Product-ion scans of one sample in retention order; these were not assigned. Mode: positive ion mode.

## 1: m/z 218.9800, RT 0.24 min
159.050 999
177.061 553
82.945 363
62.982 149
90.977 102
86.993 94
202.056 55

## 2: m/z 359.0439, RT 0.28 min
359.044 999
269.048 588
199.990 201
287.059 169
204.024 151
301.038 135
132.003 113
62.982 102
255.033 102
257.048 95
134.019 58
138.052 51
315.053 49
146.019 46
226.006 34
96.922 32
160.035 31
243.033 26
189.061 26
270.051 24
178.009 22
271.063 20

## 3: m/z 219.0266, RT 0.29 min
82.945 999
159.050 363
177.061 303
90.977 243
98.975 82
62.982 72
116.986 68
86.993 54
80.948 45
134.996 41
162.050 37

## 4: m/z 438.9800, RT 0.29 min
403.007 999
381.023 148
80.948 101
404.012 63
199.991 56
62.982 46
323.021 33

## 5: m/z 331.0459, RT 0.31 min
287.054 999
243.065 744
331.049 687
225.055 669
56.965 476
269.044 417
305.065 324
199.075 247
261.075 158
164.023 144
80.948 125
125.107 120
217.086 115
142.018 102
231.065 88
200.023 84
172.028 80
201.054 75
72.960 75
160.028 71
181.064 69
182.034 66

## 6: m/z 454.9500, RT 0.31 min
396.991 999
80.948 378
418.981 331
96.922 103
454.948 70
381.023 54
397.992 53
162.050 32

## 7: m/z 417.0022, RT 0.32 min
381.025 999
199.990 251
359.045 114
255.033 87
323.020 79
337.035 59
80.948 52
269.048 47
382.027 46
62.982 43

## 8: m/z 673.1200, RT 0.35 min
337.062 999
315.079 728
381.026 349
204.025 90
199.991 90
338.065 68
247.066 55
279.057 50

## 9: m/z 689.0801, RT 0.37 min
315.079 999
353.036 122
396.991 110

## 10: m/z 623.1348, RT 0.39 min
331.044 999
287.054 442
243.065 209
305.065 165
225.055 151
269.044 123
332.048 56
349.056 53
199.075 51
261.075 50
56.965 36

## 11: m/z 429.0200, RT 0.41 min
331.044 999
287.054 583
243.065 336
225.055 253
305.065 231
269.044 193
56.965 80
349.056 63
199.075 33
332.049 32
261.076 32

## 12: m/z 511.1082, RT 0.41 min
331.044 999
287.054 410
243.065 256
305.065 230
225.055 168
269.043 137
56.965 50
192.866 40

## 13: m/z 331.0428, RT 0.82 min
287.055 999
243.065 709
225.055 693
331.047 493
56.965 452
305.066 368
269.044 323
199.075 308
164.023 82
261.076 81
231.065 81
251.034 65
201.055 62
130.017 56
125.107 52
217.088 49
219.066 47
160.029 45
288.057 43
200.023 43
162.044 42
82.065 42

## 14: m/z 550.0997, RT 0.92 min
188.070 999
205.097 236
146.060 149
346.010 85
312.898 69
264.142 65
229.961 64
166.914 61
118.997 60
81.873 49

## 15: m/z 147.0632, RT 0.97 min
118.065 999
119.068 166
91.054 75
147.064 58

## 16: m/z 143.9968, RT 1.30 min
84.960 999
120.023 454
122.019 408
102.970 246
97.008 179
120.981 154

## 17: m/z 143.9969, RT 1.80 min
84.960 999
120.023 516
122.019 444
102.970 276
97.008 195
120.981 104
102.013 47

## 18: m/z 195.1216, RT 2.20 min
113.964 999
131.974 531
135.044 503
71.952 300
72.937 205
195.121 176
58.066 167
130.989 127
136.047 73
90.948 56
112.978 54

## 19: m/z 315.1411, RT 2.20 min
315.140 999
102.091 372
123.117 73
301.313 38

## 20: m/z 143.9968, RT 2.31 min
84.960 999
120.023 799
122.019 652
97.008 314
102.970 266
120.980 118
78.997 60
60.958 40

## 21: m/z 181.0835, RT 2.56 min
56.965 999
116.972 853
116.002 353
140.951 286
140.068 258
97.991 252
134.012 127
139.989 97
148.961 96
173.924 77
135.008 70
98.975 64
104.134 61
181.085 56
162.168 55
170.903 55
171.203 54
81.049 51
50.028 49
71.898 45

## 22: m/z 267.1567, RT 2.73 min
225.968 999
267.156 879
117.057 275
143.073 234
224.973 65
145.052 40
169.053 38
245.159 34

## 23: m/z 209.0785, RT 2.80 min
84.960 999
143.997 236
120.981 103
102.970 97
149.059 80
149.096 72
125.986 71
209.079 70

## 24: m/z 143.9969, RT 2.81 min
84.960 999
120.023 845
122.019 822
97.007 307
102.970 219
120.981 85
78.997 68
60.958 58
102.013 56

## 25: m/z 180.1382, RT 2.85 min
56.965 999
180.138 648
116.002 404
97.991 382
134.012 259
116.972 218
166.078 132
139.988 57
165.070 52

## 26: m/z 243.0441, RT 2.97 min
197.012 999
215.023 391
91.054 272
179.001 140
220.028 30

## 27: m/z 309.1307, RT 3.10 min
309.131 999
58.984 48

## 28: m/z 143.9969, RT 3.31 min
122.019 999
84.960 984
120.024 864
97.008 349
102.970 203
79.018 153
120.981 117
102.013 63
78.997 62
60.958 62
88.023 61
121.966 32

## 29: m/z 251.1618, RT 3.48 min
251.161 999
168.162 22

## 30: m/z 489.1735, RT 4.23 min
443.141 999
425.129 248
190.953 200
172.943 107
363.183 99
236.871 96
345.173 96
407.120 77
309.664 61
303.302 60
198.808 59
195.958 58
442.248 55
306.820 52
56.965 52
293.030 51
86.939 50
50.902 41

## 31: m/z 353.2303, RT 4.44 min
353.229 999
230.140 105
183.089 78
112.033 65
66.085 65

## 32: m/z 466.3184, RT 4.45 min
466.315 999
302.247 646
246.998 84
173.019 70
406.187 66
254.087 65
303.178 63

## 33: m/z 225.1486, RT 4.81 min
225.149 999
162.007 158
100.112 93
199.837 81
195.145 73
65.020 58

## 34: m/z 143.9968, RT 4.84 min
121.966 999
122.019 692
84.960 687
79.018 550
88.023 320
120.024 251
62.929 182
97.008 160
102.970 147
60.958 105
103.956 97
120.981 92
56.965 80
120.965 34
134.012 31

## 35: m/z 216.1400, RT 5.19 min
151.938 999
216.139 988
133.927 389
92.900 72
169.949 61
174.954 60
158.922 52
153.860 49
133.069 43
123.081 41
80.948 37

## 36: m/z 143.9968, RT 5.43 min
121.966 999
122.019 430
84.960 399
79.018 202
88.023 195
62.929 161
102.970 127
120.023 126
97.007 98
103.955 96
120.965 83
60.958 75
70.013 31
120.980 30

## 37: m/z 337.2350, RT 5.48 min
337.234 999
215.961 70
182.013 63

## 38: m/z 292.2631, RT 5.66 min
292.262 999
160.061 258
132.065 190
73.104 34

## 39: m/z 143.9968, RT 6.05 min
121.966 999
79.018 574
84.960 419
88.023 405
122.019 214
62.929 175
56.965 114
103.956 106
120.965 94
60.958 88
120.024 70
70.013 68
102.970 66

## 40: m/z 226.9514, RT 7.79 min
90.976 999
91.054 102
150.846 67

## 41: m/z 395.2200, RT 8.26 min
331.177 999
189.006 893
174.990 742
349.187 575
116.972 466
173.011 386
177.006 380
313.167 341
116.984 309
203.021 284
170.995 167
145.016 162
330.181 162
191.022 156
158.995 145
181.052 138
143.001 134
131.000 129
209.084 124
167.036 108
157.016 105
187.026 95

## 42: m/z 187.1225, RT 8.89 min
187.123 999
88.021 137
122.964 75
83.086 42
178.836 9

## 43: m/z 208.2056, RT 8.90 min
117.959 999
208.206 473
135.970 354
185.997 128
115.964 118
149.059 97
166.097 56
165.114 44
134.972 39
118.967 34
148.087 32
116.968 31
133.975 31

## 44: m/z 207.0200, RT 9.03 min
115.964 999
133.975 349
184.001 115
165.114 101
165.991 64
116.972 53
113.964 49
156.991 47
148.087 36
166.097 32
124.087 31
131.974 31

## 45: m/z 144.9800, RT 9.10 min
121.966 999
62.929 205
103.956 105
144.982 33

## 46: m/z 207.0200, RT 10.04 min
115.964 999
133.975 330
184.002 106
165.991 61

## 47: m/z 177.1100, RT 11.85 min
153.937 999
177.114 427
135.926 337
94.900 215
171.947 156
118.967 62
116.972 56
136.087 53
153.981 42

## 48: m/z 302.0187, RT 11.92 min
112.099 999
70.065 302
114.935 80
256.887 80
302.021 78
116.951 75
72.937 67
243.006 59
132.946 56
113.102 50
99.948 49
117.958 48
99.091 48
174.008 46
71.930 46
130.846 43
150.992 41
104.101 39
58.065 36
69.101 36
58.905 35

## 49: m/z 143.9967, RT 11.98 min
121.966 999
79.018 960
88.023 671
84.960 560
120.965 272
122.019 240
62.929 152
102.970 150
70.013 130
56.965 116
60.958 90
103.955 88
120.023 85
120.980 66
61.928 54
97.008 50
116.972 38
118.967 36
119.968 33
98.096 31

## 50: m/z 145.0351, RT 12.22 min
122.019 999
121.966 419
84.960 132
97.008 86
62.929 77
103.955 41

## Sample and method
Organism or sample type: Homo sapiens
Instrument: Q Exactive
This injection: material: blood plasma; method: C18 positive mode Q Exactive; time: Visit1; extract: methanol-water (4:1); sampling clock time: 23:15; clinical group: sleep deprivation
Project: ONR Primary - Human-Plasma
Repository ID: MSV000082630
